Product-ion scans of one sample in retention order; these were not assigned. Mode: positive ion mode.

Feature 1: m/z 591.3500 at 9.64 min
251.1362;4
285.2199;4
309.3694;10
329.2133;5
333.1784;5
377.2655;4
385.3628;5
387.1885;5
401.2350;4
403.2985;9
405.3027;7
419.2593;4
421.3105;4
433.3089;5
459.2653;4
461.2605;31
475.4071;6
477.4958;4
489.3065;4
491.0139;6
493.3283;6
502.4736;4
503.3897;12
515.4388;6
517.4003;9
529.4850;10
530.7324;7
531.3733;17
533.2380;21
545.3846;4
555.2960;11
556.4143;8
559.5056;5
573.3364;100
574.4052;54
582.3501;5

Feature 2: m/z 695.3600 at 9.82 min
291.2964;16
293.1965;19
309.2353;17
323.2337;19
365.2263;17
375.2227;16
377.2761;22
379.2289;16
393.2254;20
409.2592;16
423.2787;21
435.3009;16
449.4010;18
451.3091;27
465.3955;17
481.3243;16
505.3703;17
507.3518;19
509.3980;17
521.4151;29
523.3130;17
563.3927;20
565.3660;64
607.4772;31
619.3437;32
621.3912;22
634.6887;22
635.4772;75
636.9147;22
637.5587;39
649.4274;23
651.3919;16
663.6577;16
676.5844;21
677.4175;100
678.4149;38

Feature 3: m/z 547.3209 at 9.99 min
237.1740;5
245.1154;4
269.1260;4
281.1133;3
285.0956;5
289.2032;7
293.1647;4
303.1716;4
309.2368;9
311.2475;16
313.2389;5
341.1141;4
343.2366;4
357.1641;4
359.1870;5
361.2325;6
374.2113;4
375.1418;4
377.2063;4
417.3342;21
443.3902;5
447.3510;3
459.3077;11
469.9502;6
473.2668;5
485.4912;7
487.3920;21
489.2678;11
501.3999;11
503.1386;8
511.2454;18
512.2729;8
519.3896;4
528.5825;14
529.3956;100
530.3503;40

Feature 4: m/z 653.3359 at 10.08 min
123.0416;5
181.0262;23
267.1505;4
311.1418;3
353.1886;11
354.1925;5
369.1828;100
391.1065;4
447.1696;34
541.1614;5
596.2983;6
597.2742;14
621.3138;5
653.3388;29

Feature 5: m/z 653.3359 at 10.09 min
369.2013;100
447.1909;26
596.4902;7
597.3147;25

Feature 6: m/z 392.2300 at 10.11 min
97.0631;23
99.0949;16
101.1141;9
109.1250;7
111.1301;10
113.0608;25
127.1234;5
143.1771;4
149.0327;23
150.0328;13
151.0845;4
157.1596;20
167.1497;5
171.1712;5
195.1706;6
245.2236;4
260.2335;5
262.2231;9
263.2473;5
279.3036;9
280.2444;25
295.2700;6
304.1441;10
328.3922;5
329.2589;15
332.2243;11
333.2726;8
334.2475;8
341.2873;8
346.2048;5
356.4113;14
357.1793;29
373.4107;24
374.3236;100
375.2300;92
384.4303;5

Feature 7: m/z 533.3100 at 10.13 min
137.0081;7
181.2005;5
211.1388;4
255.2142;8
270.9096;6
295.3371;6
319.3354;4
343.1053;7
345.2146;6
359.3294;4
375.2974;5
403.3019;18
413.2112;4
417.1622;7
419.3676;7
429.4510;5
431.3203;7
433.3636;8
445.1710;16
456.3660;6
457.3254;5
459.2176;9
471.5575;7
473.3919;27
474.5185;6
475.3841;19
487.3836;8
489.3332;9
497.4116;14
498.2961;10
514.5313;11
515.4324;100
516.4218;28
522.0007;7
524.8370;49
527.2628;8

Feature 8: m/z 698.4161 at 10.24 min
191.1383;4
452.2217;17
508.2809;33
586.3123;8
642.3890;100

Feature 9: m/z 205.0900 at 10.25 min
95.1232;4
109.1324;5
121.1333;12
123.1420;5
145.1760;7
149.0988;100
159.1569;17
161.1886;20
163.1238;31
163.9979;6
177.1034;37
187.1498;55
188.1352;4

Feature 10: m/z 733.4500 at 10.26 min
97.0640;4
123.0420;6
123.0822;3
137.0562;4
184.0735;100
185.0768;7
191.1429;11
263.9965;3
279.0207;3

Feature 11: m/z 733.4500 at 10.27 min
184.1154;29
293.0964;13
417.2507;14
431.4208;14
445.2272;16
459.3370;11
461.2620;11
471.2787;12
475.4023;13
487.3594;11
489.3525;12
503.3229;13
517.3583;16
545.3052;31
547.4557;23
563.4156;16
603.3279;86
604.4015;28
619.3600;17
633.5091;12
645.4228;22
647.4547;14
659.4892;17
660.4588;12
671.6015;28
673.5323;52
675.3865;40
687.5469;14
688.8946;13
697.3470;12
698.6069;40
703.5949;13
714.7763;28
715.5305;83
716.5017;100
724.9230;16

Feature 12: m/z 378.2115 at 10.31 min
85.1024;13
93.1230;7
95.0324;12
97.0942;44
99.1088;65
101.0524;42
109.1344;20
111.1107;16
113.1506;43
114.8627;57
119.1294;8
123.1215;40
131.1154;14
139.0996;9
141.0332;31
142.1660;8
155.1082;8
157.1417;38
159.0214;12
169.1303;8
179.1771;9
231.1430;7
248.1226;37
274.0478;9
285.2513;7
295.1988;10
318.2166;20
320.0587;9
325.1620;8
327.2056;13
332.2609;9
342.2113;14
343.2043;22
359.3632;20
360.2695;100
361.2363;53

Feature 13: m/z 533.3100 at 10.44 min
179.0704;5
273.2849;5
275.1645;6
301.1620;5
327.1428;5
329.1679;7
343.2520;5
349.2063;4
357.2592;5
361.1552;4
373.1840;5
387.3338;4
403.2593;27
413.3648;7
417.2674;5
419.3090;6
433.3015;8
445.3458;14
457.4673;7
459.3315;9
471.5208;7
473.2708;35
474.4185;7
475.3853;20
487.5131;12
488.9108;5
489.5460;8
497.3441;17
498.3630;7
514.7363;21
515.4388;100
516.3483;39
521.8325;8
524.8291;38
525.4966;6
527.4561;5

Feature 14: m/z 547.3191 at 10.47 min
123.1052;8
137.0281;4
177.1822;4
227.2058;4
233.1652;4
237.1888;6
265.1825;4
269.2085;4
303.2041;5
311.2655;15
335.2953;4
343.3117;5
347.3603;4
361.3936;5
399.2934;4
417.2918;23
426.2090;4
431.2556;4
433.3578;6
443.4561;4
445.3779;4
447.4507;4
459.2961;11
470.3488;5
471.3656;7
473.3043;5
485.4016;11
487.2532;27
489.2913;11
501.4518;9
503.3655;8
511.3979;16
512.4033;11
528.5845;15
529.5010;100
530.3900;44

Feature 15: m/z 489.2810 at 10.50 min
251.0772;6
255.1494;5
261.3301;5
277.1319;5
283.1370;9
299.3209;5
307.3687;6
311.0429;5
317.1850;10
343.1407;4
357.2719;4
359.2985;8
368.0197;5
377.2453;7
385.2559;5
389.2526;6
391.2724;4
401.3440;17
413.4460;4
415.3766;5
429.4161;18
431.2840;12
432.4933;5
433.3186;14
443.3921;9
445.1951;10
447.5315;5
453.3744;17
454.3395;12
457.3838;5
461.3968;4
470.7131;21
471.4123;100
472.3652;36
478.1838;7
480.8384;53

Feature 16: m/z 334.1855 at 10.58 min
97.0753;26
99.1010;12
101.1194;15
109.0806;10
111.1224;7
113.0704;15
115.0940;11
123.1492;12
131.0763;5
137.1648;4
149.1660;16
153.0862;6
155.2019;4
157.1507;10
165.0464;4
167.1484;12
169.1605;19
171.0924;38
183.1735;6
187.1395;6
201.2523;5
204.2408;9
211.0839;4
240.0970;4
242.9787;4
259.0666;7
274.2620;18
276.2563;6
283.2373;6
288.2050;5
292.2189;6
298.3475;7
299.2053;15
306.3389;10
316.2055;54
317.1613;100

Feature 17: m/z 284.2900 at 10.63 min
123.1420;6
124.1254;10
133.1198;8
133.9781;4
135.1468;3
137.1373;3
155.1581;3
167.1733;4
168.1104;3
169.1776;6
170.2133;5
181.1152;3
185.0847;8
186.1789;5
191.2117;5
197.1993;4
200.0541;5
206.0929;9
224.2388;15
225.1306;6
226.0995;15
227.0644;5
229.0692;4
230.2629;4
238.2034;12
239.2259;6
242.2733;10
248.3066;20
256.3075;3
266.2786;100
267.2083;67

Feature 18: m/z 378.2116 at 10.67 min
100.1099;8
101.1408;37
111.0370;47
115.1209;63
123.0964;42
137.0595;10
139.1476;17
141.0885;33
142.1353;28
153.1176;12
155.1927;12
157.0620;48
179.1006;7
185.1543;8
195.1479;12
203.2213;11
209.2021;10
213.1866;8
227.2356;11
231.1499;17
248.2223;65
280.2043;11
290.2196;9
292.9941;20
301.1241;7
302.3076;8
318.0811;44
319.2779;15
320.2959;9
327.3552;14
331.1918;8
332.1380;8
343.2129;13
359.3461;27
360.2884;100
361.2250;72

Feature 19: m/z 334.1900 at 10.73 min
101.1033;29
111.1428;10
113.1198;15
115.0671;22
121.1527;5
131.1184;5
141.1353;9
149.1782;17
155.1778;4
167.1492;10
169.1246;19
171.1880;12
176.2226;4
181.2253;3
210.1613;4
237.3009;3
243.3067;3
271.0251;4
274.2936;11
276.2872;5
287.2261;3
288.3188;5
299.2734;21
306.2335;4
316.2448;50
317.1939;100

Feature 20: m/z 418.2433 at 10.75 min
97.0648;37
109.0650;35
109.1015;73
113.0595;39
123.0424;37
123.0807;100
123.1169;52
129.9043;30
135.1171;42
137.0943;42
137.1340;40
151.1470;38
163.1502;32
182.8922;29
197.8349;28
401.3039;52

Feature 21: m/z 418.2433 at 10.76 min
99.1041;5
123.0601;9
127.1535;4
181.0135;4
191.1782;9
195.1926;4
233.1483;9
247.2027;6
251.1400;4
265.2239;5
275.2071;6
279.0636;5
285.2468;4
287.2560;5
289.2021;8
291.2924;5
293.3183;6
299.2094;4
305.3625;4
313.3295;5
331.3112;15
343.3154;5
356.2883;5
357.3748;5
359.2564;24
361.2509;17
363.2617;46
373.3961;8
375.1192;7
377.4040;6
383.3615;12
384.3512;8
391.2934;9
400.4651;13
401.2808;100
402.2970;46

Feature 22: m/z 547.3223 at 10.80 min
123.1352;5
237.2376;7
281.2352;5
285.2086;4
286.1987;4
289.1765;4
293.1277;4
311.2899;19
319.1889;5
339.2263;5
341.2789;4
343.2882;4
362.3224;4
373.3489;4
417.3348;20
427.4692;5
431.3418;4
433.3297;5
443.3134;4
447.4014;6
459.3950;12
471.3622;8
473.3124;9
475.1769;4
485.4854;6
487.3307;12
489.3159;15
501.3383;3
503.2414;8
511.4304;9
512.4094;13
528.6691;17
529.4277;100
530.3477;62
536.4254;4
538.8214;9

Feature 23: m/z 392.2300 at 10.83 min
99.0084;28
111.1135;19
113.0743;41
115.1270;20
123.1234;17
125.0685;8
127.0721;12
131.1218;6
137.1559;10
139.1441;7
148.9920;51
150.1322;17
157.1429;22
167.0933;13
185.1748;9
209.1242;6
239.2009;8
245.1680;7
261.1772;8
262.0850;8
279.1807;19
280.2152;50
315.3004;7
329.3115;15
332.2986;20
334.3214;10
341.3045;20
347.2841;7
348.2498;6
350.3240;7
356.1452;21
357.2234;37
373.4410;21
374.3210;100
375.2236;87
383.6638;8

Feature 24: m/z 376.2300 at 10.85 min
99.1225;28
101.0506;4
109.1333;5
111.1528;5
113.0702;10
114.9989;5
123.1254;5
125.1614;3
127.1370;4
137.1797;4
157.0355;49
165.1261;3
169.1278;10
171.1352;5
181.1670;4
185.2225;4
207.2656;5
261.2099;7
271.2812;3
279.0373;3
299.1516;8
301.2269;4
313.2384;3
316.2030;6
317.1676;7
341.1587;30
348.3759;5
357.2494;5
358.4039;38
359.2059;100

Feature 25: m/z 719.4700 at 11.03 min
191.1501;4
533.3500;4
534.3322;4
589.3403;12
645.5546;7
646.4420;22
659.6014;3
700.9211;9
701.7759;21
702.5524;100

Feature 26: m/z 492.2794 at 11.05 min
111.0956;14
113.0103;14
115.1387;8
123.0730;22
125.0388;4
131.0590;7
137.1292;7
139.0637;6
141.1238;6
155.0216;6
157.1216;17
167.1313;5
229.2021;5
248.2222;7
319.1792;5
362.2665;48
375.8926;5
378.1627;5
386.1670;5
403.4298;11
404.3362;5
414.9431;7
418.2170;6
425.2995;9
429.4006;7
432.2688;23
433.4135;6
434.3618;7
439.2939;7
447.2568;8
456.7555;15
457.3583;16
473.3551;25
474.3654;100
475.2893;47
483.9845;8

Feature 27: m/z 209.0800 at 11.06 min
135.1481;4
149.0841;73
151.1899;5
167.0639;42
181.1674;3
191.0576;100

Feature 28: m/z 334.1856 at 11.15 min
99.1287;14
101.0727;18
109.0991;9
113.1407;21
121.1080;4
123.1635;12
131.1129;6
134.9997;4
141.0989;3
142.9616;5
149.1088;10
155.1830;5
157.1202;26
167.1829;12
169.1158;15
171.1042;14
181.0935;4
183.2217;7
187.1947;5
204.2409;9
235.2540;4
238.2759;4
241.2136;4
243.1611;4
246.2044;4
257.0959;4
264.2485;6
272.2331;3
274.1776;8
275.2078;7
281.2197;4
298.3272;5
299.1761;8
306.1514;7
316.2408;59
317.1916;100

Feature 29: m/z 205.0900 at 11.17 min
105.1177;5
111.0298;4
121.1609;15
123.0901;3
131.0911;4
145.1003;19
147.1621;13
149.1158;100
164.1895;9
171.1913;3
187.1748;85

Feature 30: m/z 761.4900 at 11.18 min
123.0412;8
133.0858;4
137.0579;4
179.1060;6
181.0836;3
184.0733;52
195.0991;5
219.1743;100
255.1207;3
267.1203;4
299.2199;6
300.2266;6

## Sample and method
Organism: Homo sapiens
Instrument: LTQ Orbitrap Velos
Preparation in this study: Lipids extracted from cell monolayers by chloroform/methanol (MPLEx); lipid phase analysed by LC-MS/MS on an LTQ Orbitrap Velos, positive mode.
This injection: treatment: mock infection (no virus); material: hepatocarcinoma cell line cells; method: lipidomics LC-MS/MS positive mode, LTQ Orbitrap Velos; extract: chloroform/methanol lipid phase (MPLEx); time: 0 h
Title: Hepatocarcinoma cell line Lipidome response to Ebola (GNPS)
